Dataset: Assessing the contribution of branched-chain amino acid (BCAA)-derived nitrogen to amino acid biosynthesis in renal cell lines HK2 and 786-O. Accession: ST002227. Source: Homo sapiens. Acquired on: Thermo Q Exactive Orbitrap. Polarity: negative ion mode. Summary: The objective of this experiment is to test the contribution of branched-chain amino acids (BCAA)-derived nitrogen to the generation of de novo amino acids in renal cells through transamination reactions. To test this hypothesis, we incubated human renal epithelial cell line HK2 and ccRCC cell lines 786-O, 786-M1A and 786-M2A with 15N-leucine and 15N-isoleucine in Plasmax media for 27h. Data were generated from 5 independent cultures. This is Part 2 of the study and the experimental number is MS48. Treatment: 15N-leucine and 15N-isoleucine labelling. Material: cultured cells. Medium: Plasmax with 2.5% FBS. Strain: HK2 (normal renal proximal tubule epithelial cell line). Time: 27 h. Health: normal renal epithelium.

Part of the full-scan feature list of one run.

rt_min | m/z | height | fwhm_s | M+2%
2.03 | 105.960 | 1.2e5 | 5 | -
2.03 | 165.963 | 1.0e5 | 22 | -
2.03 | 188.986 | 7.9e4 | 8 | -
2.06 | 129.092 | 6.4e5 | 11 | -
2.06 | 98.949 | 4.5e5 | 11 | -
2.06 | 400.867 | 1.8e5 | 44 | -
2.06 | 141.923 | 1.8e5 | 43 | -
2.06 | 100.946 | 1.5e5 | 13 | -
2.06 | 115.920 | 1.2e5 | 53 | -
2.06 | 174.987 | 1.1e5 | 22 | -
2.06 | 198.860 | 6.7e4 | 8 | -
2.06 | 121.066 | 5.7e4 | 24 | -
2.08 | 170.028 | 6.1e5 | 19 | 4
2.08 | 146.965 | 5.7e5 | 6 | -
2.08 | 160.061 | 1.8e5 | 30 | -
2.08 | 173.994 | 1.7e5 | 24 | -
2.08 | 171.012 | 1.4e5 | 38 | -
2.08 | 140.978 | 1.0e5 | 60 | -
2.08 | 104.987 | 8.6e4 | 21 | -
2.08 | 75.015 | 8.4e4 | 10 | -
2.08 | 351.020 | 7.3e4 | 10 | -
2.10 | 353.048 | 6.8e5 | 14 | -
2.10 | 108.996 | 3.4e5 | 37 | -
2.10 | 98.024 | 2.6e5 | 129 | -
2.12 | 93.019 | 1.2e5 | 35 | -
2.12 | 268.924 | 8.7e4 | 30 | -
2.12 | 181.991 | 8.2e4 | 21 | -
2.14 | 231.080 | 5.8e4 | 15 | -
2.14 | 141.011 | 5.7e4 | 10 | -
2.16 | 125.900 | 2.2e5 | 9 | -
2.16 | 135.970 | 1.5e5 | 9 | -
2.16 | 75.006 | 1.2e5 | 16 | -
2.16 | 75.011 | 1.2e5 | 10 | -
2.16 | 301.071 | 9.3e4 | 32 | -
2.16 | 223.798 | 6.0e4 | 14 | -
2.16 | 105.037 | 5.6e4 | 11 | -
2.18 | 80.917 | 1.3e5 | 9 | -
2.18 | 158.851 | 6.8e4 | 9 | -
2.20 | 105.936 | 6.4e5 | 24 | -
2.20 | 103.999 | 5.1e5 | 48 | -
